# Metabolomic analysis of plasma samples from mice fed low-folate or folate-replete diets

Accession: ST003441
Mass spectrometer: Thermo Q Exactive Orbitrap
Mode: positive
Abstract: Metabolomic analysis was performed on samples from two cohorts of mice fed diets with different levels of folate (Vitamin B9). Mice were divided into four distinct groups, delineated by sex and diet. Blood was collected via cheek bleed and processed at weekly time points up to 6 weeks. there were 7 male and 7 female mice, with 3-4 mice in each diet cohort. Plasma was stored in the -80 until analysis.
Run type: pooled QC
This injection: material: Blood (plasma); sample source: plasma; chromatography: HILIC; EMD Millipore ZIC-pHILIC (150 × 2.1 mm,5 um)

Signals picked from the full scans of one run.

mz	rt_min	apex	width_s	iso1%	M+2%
153.113	0.06	2.1e5	5	-	-
73.076	0.10	3.2e5	30	-	-
111.092	0.24	1.8e5	6	-	-
213.095	0.28	1.8e5	11	-	-
103.087	0.38	5.5e5	5	-	-
151.098	0.38	3.7e5	5	-	-
153.113	0.38	3.0e5	6	-	-
87.092	0.38	2.5e5	7	-	-
128.118	0.38	2.3e5	11	-	-
111.092	0.38	2.3e5	7	-	-
119.082	0.50	9.1e4	17	-	-
95.060	0.58	9.3e5	32	-	-
213.095	0.58	1.6e5	9	-	-
212.013	0.71	1.2e5	12	-	-
85.076	0.75	1.0e6	5	-	-
172.072	0.75	2.1e5	10	-	-
153.114	0.75	2.0e5	9	-	-
238.199	0.83	1.2e5	69	-	-
103.087	0.89	6.8e5	5	-	-
111.092	0.89	3.4e5	5	-	-
153.114	0.89	2.7e5	11	-	-
119.082	0.89	1.2e5	24	-	-
212.081	0.99	1.1e5	23	-	-
95.060	1.11	9.0e5	13	-	-
85.076	1.11	8.8e5	9	-	-
112.087	1.13	9.2e5	17	-	-
89.060	1.17	1.0e6	19	-	-
212.013	1.17	1.2e5	26	-	-
212.178	1.23	1.3e5	46	-	-
212.109	1.23	1.3e5	28	-	-
103.955	1.29	2.7e5	97	-	-
105.954	1.29	1.3e5	87	-	-
151.098	1.33	2.9e5	22	-	-
111.092	1.33	1.8e5	9	-	-
95.060	1.35	9.7e5	12	-	-
235.913	1.35	3.7e5	94	-	-
212.175	1.35	1.2e5	13	-	-
237.911	1.35	9.9e4	62	-	-
233.915	1.43	4.1e5	85	-	-
211.181	1.43	1.0e5	44	-	-
145.986	1.46	2.0e5	94	-	-
212.085	1.50	3.1e5	22	-	-
213.095	1.50	2.0e5	55	-	-
859.530	1.51	2.4e5	5	-	-
212.014	1.51	1.3e5	7	-	-
98.983	1.51	1.2e5	7	-	-
599.504	1.53	6.5e5	9	41	-
876.558	1.53	5.9e5	12	56	-
625.518	1.53	5.2e5	6	-	-
701.509	1.53	4.6e5	12	-	-
878.569	1.53	4.0e5	9	59	-
871.377	1.53	3.8e5	7	-	-
575.504	1.53	3.6e5	5	-	-
731.032	1.53	3.0e5	8	133	-
576.500	1.53	3.0e5	9	-	-
601.519	1.53	2.9e5	6	-	-
98.373	1.53	2.6e5	7	-	-
723.540	1.55	8.5e5	9	78	-
764.520	1.55	7.1e5	13	-	-
674.285	1.55	6.0e5	7	-	-
84.619	1.55	5.6e5	16	-	-
520.395	1.55	4.8e5	10	-	-
86.727	1.55	3.5e5	9	-	-
90.064	1.55	3.2e5	5	-	-
603.535	1.55	2.7e5	8	-	-
658.292	1.55	2.6e5	6	-	-
836.545	1.55	1.9e5	8	-	-
100.265	1.55	1.8e5	6	-	-
86.950	1.57	1.0e6	7	-	-
672.489	1.57	6.3e5	9	88	-
430.380	1.57	5.7e5	14	-	-
643.969	1.57	3.7e5	7	-	-
92.620	1.57	3.0e5	8	-	-
585.426	1.57	2.7e5	8	-	-
84.172	1.57	1.5e5	5	-	-
870.374	1.59	8.1e5	10	-	-
795.607	1.59	7.5e5	18	-	-
821.587	1.59	6.4e5	21	73	-
752.560	1.59	6.2e5	16	62	-
828.551	1.59	5.8e5	20	-	-
371.101	1.59	5.6e5	5	-	-
766.536	1.59	5.5e5	9	-	-
702.010	1.59	4.3e5	8	-	-
748.525	1.59	3.8e5	8	-	-
654.331	1.59	3.7e5	8	-	-
782.084	1.59	3.5e5	8	-	-
429.372	1.59	3.2e5	8	-	-
750.540	1.59	2.8e5	7	-	-
764.594	1.59	2.3e5	6	-	-
122.071	1.59	2.2e5	11	-	-
776.231	1.59	2.2e5	7	-	-
672.271	1.59	1.8e5	6	-	-
770.567	1.61	1.0e6	13	43	-
768.551	1.61	7.3e5	16	75	-
87.061	1.61	7.0e5	20	-	-
92.844	1.61	7.0e5	17	-	-
89.953	1.61	6.5e5	10	-	-
92.508	1.61	6.1e5	15	-	-
858.595	1.61	5.8e5	8	-	-
614.446	1.61	5.2e5	10	45	-
695.522	1.61	5.2e5	9	-	-
740.521	1.61	4.3e5	9	63	-
684.201	1.61	4.2e5	13	67	-
759.125	1.61	3.9e5	7	-	-
84.060	1.61	3.7e5	7	-	-
92.731	1.61	3.7e5	13	-	-
226.180	1.61	3.0e5	14	-	-
610.183	1.61	2.9e5	10	-	-
556.441	1.61	2.8e5	8	-	-
189.892	1.61	2.1e5	10	-	-
201.641	1.61	2.0e5	9	-	-
90.288	1.61	1.9e5	8	-	-
798.597	1.63	1.0e6	15	51	-
89.728	1.63	6.6e5	26	-	-
223.064	1.63	6.0e5	16	-	-
790.574	1.63	6.0e5	15	-	-
767.576	1.63	5.2e5	21	-	-
87.173	1.63	3.8e5	12	-	-
491.374	1.63	3.8e5	14	-	-
90.288	1.63	2.8e5	10	-	-
743.577	1.63	2.3e5	10	-	-
795.570	1.63	2.2e5	9	-	-
746.603	1.65	5.8e5	25	-	-
786.673	1.65	5.7e5	16	-	-
482.405	1.65	5.5e5	13	-	-
496.421	1.65	4.3e5	15	-	-
636.555	1.65	4.1e5	8	-	-
678.468	1.65	4.0e5	15	-	-
297.082	1.65	4.0e5	12	-	-
189.641	1.65	3.8e5	18	-	-
466.410	1.65	3.4e5	15	-	-
438.378	1.65	3.0e5	8	-	-
92.507	1.65	2.8e5	14	-	-
84.731	1.65	2.8e5	21	-	-
89.394	1.65	1.7e5	9	-	-
746.567	1.67	8.7e5	18	50	-
820.618	1.67	6.6e5	14	-	-
818.604	1.67	6.4e5	18	52	-
754.536	1.67	4.9e5	16	-	-
327.230	1.67	2.9e5	7	-	-
504.321	1.67	2.3e5	9	-	-
315.174	1.69	1.0e6	14	29	-
338.341	1.69	9.4e5	14	-	-
860.613	1.69	7.5e5	20	-	-
758.510	1.69	7.2e5	14	-	-
745.556	1.69	6.8e5	21	-	-
299.258	1.69	6.2e5	15	-	-
281.247	1.69	5.2e5	13	-	-
284.294	1.69	4.0e5	17	-	-
387.193	1.69	4.0e5	9	-	-
84.506	1.69	4.0e5	21	-	-
92.842	1.69	3.6e5	18	-	-
251.000	1.69	3.2e5	8	-	-
408.368	1.69	3.0e5	13	-	-
729.589	1.69	3.0e5	9	-	-
90.401	1.69	2.8e5	14	-	-
86.839	1.69	2.4e5	15	-	-
766.572	1.71	1.0e6	14	-	-
303.231	1.71	9.3e5	11	-	-
87.398	1.71	8.8e5	20	-	-
245.226	1.71	8.5e5	11	-	-
814.685	1.71	6.9e5	32	-	-
312.326	1.71	6.9e5	15	-	-
801.617	1.71	6.6e5	25	-	-
512.416	1.71	5.4e5	7	-	-
117.070	1.71	5.4e5	16	-	-
561.535	1.71	5.3e5	10	-	-
824.614	1.71	5.1e5	20	-	-
424.363	1.71	4.2e5	10	-	-
87.622	1.71	4.1e5	13	-	-
782.473	1.71	4.1e5	13	-	-
791.576	1.71	3.8e5	15	-	-
247.242	1.71	3.6e5	7	-	-
452.394	1.71	3.1e5	14	-	-
287.237	1.71	3.0e5	9	-	-
265.252	1.73	8.8e5	18	-	-
327.008	1.73	8.5e5	20	-	-
329.005	1.73	8.1e5	17	-	-
321.242	1.73	7.8e5	15	-	-
453.368	1.73	7.8e5	16	-	-
744.588	1.73	7.6e5	16	50	-
650.438	1.73	7.4e5	17	-	-
369.351	1.73	7.1e5	17	-	-
415.211	1.73	6.6e5	11	-	-
184.070	1.73	5.6e5	17	-	-
98.984	1.73	5.6e5	20	-	-
90.290	1.73	5.3e5	16	-	-
796.617	1.73	5.3e5	26	-	-
792.551	1.73	5.2e5	14	-	-
87.623	1.73	4.0e5	9	-	-
337.274	1.73	2.7e5	17	-	-
78.174	1.73	2.0e5	8	-	-
572.371	1.75	7.6e5	25	-	-
811.665	1.75	7.4e5	13	50	-
421.317	1.75	6.7e5	9	-	-
392.254	1.75	6.7e5	11	-	-
634.539	1.75	4.9e5	18	-	-
468.389	1.75	4.9e5	16	-	-
89.953	1.75	4.8e5	13	-	-
198.185	1.75	3.7e5	14	-	-
466.175	1.75	3.5e5	9	-	-
95.085	1.75	3.3e5	11	-	-
267.172	1.76	5.8e5	15	-	-
295.226	1.76	5.8e5	15	-	-
87.622	1.76	4.0e5	23	-	-
140.011	1.76	3.7e5	21	-	-
596.416	1.76	3.3e5	11	-	-
185.077	1.78	1.1e6	31	-	-
299.139	1.78	9.0e5	10	-	-
171.138	1.78	7.1e5	15	-	-
502.325	1.78	3.2e5	7	-	-
424.342	1.80	9.1e5	20	-	-
90.176	1.80	4.5e5	31	-	-
251.200	1.80	4.3e5	22	-	-
261.221	1.80	3.5e5	11	-	-
277.201	1.80	3.4e5	11	-	-
590.321	1.80	3.4e5	11	-	-
311.179	1.80	3.3e5	15	-	-
573.373	1.80	3.1e5	13	-	-
478.329	1.82	9.2e5	9	-	-
277.216	1.82	6.3e5	21	-	-
297.242	1.82	5.7e5	15	-	-
175.148	1.82	3.9e5	17	-	-
816.638	1.82	3.3e5	20	-	-
242.211	1.82	3.2e5	15	-	-
235.205	1.82	2.8e5	9	-	-
163.075	1.84	9.1e5	13	-	-
536.371	1.84	7.0e5	17	-	-
92.732	1.84	6.3e5	10	-	-
80.049	1.84	5.8e5	16	-	-
689.557	1.84	5.0e5	25	-	-
71.072	1.84	5.0e5	16	-	-
104.107	1.84	4.7e5	23	-	-
192.138	1.84	4.4e5	11	-	-
131.091	1.84	3.0e5	11	-	-
130.587	1.84	2.8e5	8	-	-
566.322	1.86	7.6e5	35	-	-
97.101	1.86	6.9e5	7	-	-
104.105	1.86	5.8e5	20	-	-
268.227	1.86	5.1e5	18	-	-
101.096	1.86	5.1e5	10	-	-
628.382	1.86	4.9e5	17	-	-
119.085	1.86	4.5e5	14	-	-
179.143	1.86	3.5e5	20	-	-
425.345	1.86	3.0e5	10	-	-
312.253	1.88	9.7e5	18	-	-
276.232	1.88	5.8e5	8	-	-
239.128	1.88	5.1e5	9	-	-
151.112	1.88	4.6e5	11	-	-
254.175	1.88	4.3e5	9	-	-
189.148	1.88	4.1e5	8	-	-
166.063	1.88	4.0e5	21	-	-
293.211	1.88	3.2e5	16	-	-
158.154	1.90	8.8e5	13	-	-
553.406	1.90	7.1e5	25	-	-
113.060	1.90	2.5e5	8	-	-
254.211	1.92	1.0e6	8	-	-
398.326	1.92	9.1e5	10	-	-
480.308	1.92	9.0e5	21	-	-
163.133	1.92	9.0e5	10	-	-
272.222	1.92	7.9e5	7	-	-
608.386	1.92	7.0e5	14	-	-
310.237	1.92	6.5e5	16	-	-
130.083	1.92	5.7e5	18	-	-
520.025	1.92	5.7e5	14	-	-
308.222	1.92	5.3e5	23	-	-
309.227	1.92	5.3e5	13	-	-
292.227	1.92	4.9e5	20	-	-
211.169	1.92	4.2e5	14	-	-
427.360	1.92	4.1e5	20	-	-
342.227	1.92	3.9e5	14	-	-
496.045	1.94	6.8e5	10	-	-
328.248	1.94	6.8e5	18	-	-
330.264	1.94	6.6e5	15	-	-
270.242	1.94	6.0e5	16	-	-
508.376	1.94	5.8e5	24	-	-
469.312	1.94	5.4e5	15	-	-
118.065	1.94	4.9e5	42	-	-
238.001	1.94	4.7e5	9	-	-
480.344	1.94	3.9e5	27	-	-
224.201	1.94	3.5e5	8	-	-
332.279	1.96	6.8e5	15	-	-
540.366	1.96	6.2e5	25	-	-
455.296	1.96	5.7e5	21	-	-
295.246	1.96	5.2e5	9	-	-
149.060	1.96	4.6e5	6	-	-
326.232	1.96	3.5e5	24	-	-
255.159	1.97	9.1e5	10	-	-
124.083	1.97	6.2e5	23	-	-
478.310	1.97	4.8e5	9	-	-
520.652	1.97	4.7e5	24	-	-
221.153	1.97	4.4e5	20	-	-
652.411	1.97	4.0e5	13	-	-
115.075	1.97	2.7e5	13	-	-
239.097	1.99	8.1e5	14	-	-
216.196	1.99	7.7e5	18	-	-
186.149	1.99	6.1e5	9	-	-
496.629	1.99	5.8e5	13	-	-
240.195	1.99	5.7e5	10	-	-
504.347	1.99	4.6e5	14	-	-
109.101	1.99	4.2e5	27	-	-
241.094	1.99	3.1e5	15	-	-
235.090	2.01	9.8e5	16	-	-
265.180	2.01	4.2e5	31	-	-
123.080	2.01	4.0e5	22	-	-
152.026	2.01	3.8e5	9	-	-
348.274	2.01	2.9e5	12	-	-
166.144	2.03	8.6e5	6	-	-
372.310	2.03	7.3e5	17	-	-
415.253	2.03	4.5e5	6	-	-
371.327	2.03	2.6e5	10	-	-
343.295	2.05	9.7e5	13	-	-
368.279	2.05	7.2e5	10	-	-
323.206	2.05	6.3e5	6	-	-
344.279	2.05	4.9e5	17	-	-
433.330	2.05	4.7e5	15	-	-
496.051	2.05	3.9e5	16	-	-
128.062	2.05	3.5e5	17	-	-
467.267	2.07	9.7e5	6	-	-
206.073	2.07	8.3e5	10	-	-
189.047	2.07	7.7e5	14	-	-
179.128	2.07	7.6e5	8	-	-
163.031	2.07	7.3e5	18	-	-
166.042	2.07	6.6e5	14	-	-
165.010	2.07	5.6e5	13	-	-
342.263	2.07	5.6e5	7	-	-
115.054	2.07	4.1e5	12	-	-
128.016	2.07	4.0e5	12	-	-
240.232	2.07	3.1e5	13	-	-
165.028	2.07	2.9e5	14	-	-
208.169	2.09	1.1e6	8	-	-
222.068	2.09	9.6e5	14	-	-
200.128	2.09	9.2e5	7	-	-
163.148	2.09	6.0e5	8	-	-
181.159	2.09	5.8e5	8	-	-
211.144	2.09	5.7e5	10	-	-
257.094	2.09	3.8e5	14	-	-
83.060	2.11	9.2e5	10	-	-
165.047	2.11	4.1e5	14	-	-
209.154	2.11	3.5e5	7	-	-
311.222	2.13	1.0e6	6	-	-
428.302	2.13	1.0e6	5	-	-
157.083	2.13	9.9e5	5	-	-
158.118	2.13	8.4e5	13	-	-
107.070	2.13	8.0e5	10	-	-
277.181	2.13	6.6e5	5	-	-
237.106	2.13	5.6e5	8	-	-
498.288	2.13	4.4e5	8	-	-
225.081	2.13	4.1e5	13	-	-
516.299	2.15	7.2e5	8	-	-
593.333	2.15	6.9e5	8	-	-
155.107	2.15	6.1e5	16	-	-
224.065	2.15	5.8e5	10	-	-
87.175	2.15	3.9e5	7	-	-
102.091	2.17	9.0e5	8	-	-
480.278	2.17	8.4e5	8	-	-
316.248	2.17	6.0e5	7	-	-
214.144	2.17	5.3e5	5	-	-
166.159	2.17	4.0e5	8	-	-
95.085	2.17	3.6e5	23	-	-
185.117	2.17	3.1e5	10	-	-
152.143	2.19	9.5e5	5	-	-
426.321	2.19	9.1e5	5	-	-
341.243	2.19	8.8e5	6	-	-
240.159	2.19	7.8e5	5	-	-
267.134	2.19	6.9e5	3	-	-
106.086	2.19	6.7e5	9	-	-
223.169	2.19	6.0e5	7	-	-
290.232	2.19	5.9e5	7	-	-
153.127	2.19	5.7e5	3	-	-
133.101	2.19	4.4e5	7	-	-
430.126	2.19	4.3e5	5	-	-
167.107	2.19	4.3e5	28	-	-
174.149	2.19	4.0e5	9	-	-
85.065	2.19	3.8e5	5	-	-
207.124	2.19	3.7e5	9	-	-
139.112	2.19	3.5e5	12	-	-
131.070	2.19	3.5e5	6	-	-
227.128	2.19	3.4e5	12	-	-
619.162	2.19	3.4e5	7	-	-
506.361	2.19	3.2e5	9	-	-
193.122	2.19	3.2e5	9	-	-
574.317	2.19	3.2e5	14	-	-
382.271	2.19	3.0e5	13	-	-
180.102	2.19	2.4e5	13	-	-
143.107	2.19	2.2e5	8	-	-
149.060	2.19	2.1e5	12	-	-
92.007	2.19	2.0e5	14	-	-
170.154	2.21	9.3e5	6	-	-
200.092	2.21	8.6e5	8	-	-
88.076	2.21	7.9e5	28	-	-
166.097	2.21	7.6e5	261	-	-
172.097	2.21	7.5e5	26	-	-
142.123	2.21	6.7e5	16	-	-
202.107	2.21	6.2e5	6	-	-
168.138	2.21	6.2e5	7	-	-
168.066	2.21	6.1e5	12	-	-
189.113	2.21	6.0e5	12	-	-
244.154	2.21	5.9e5	16	-	-
209.117	2.21	5.8e5	9	-	-
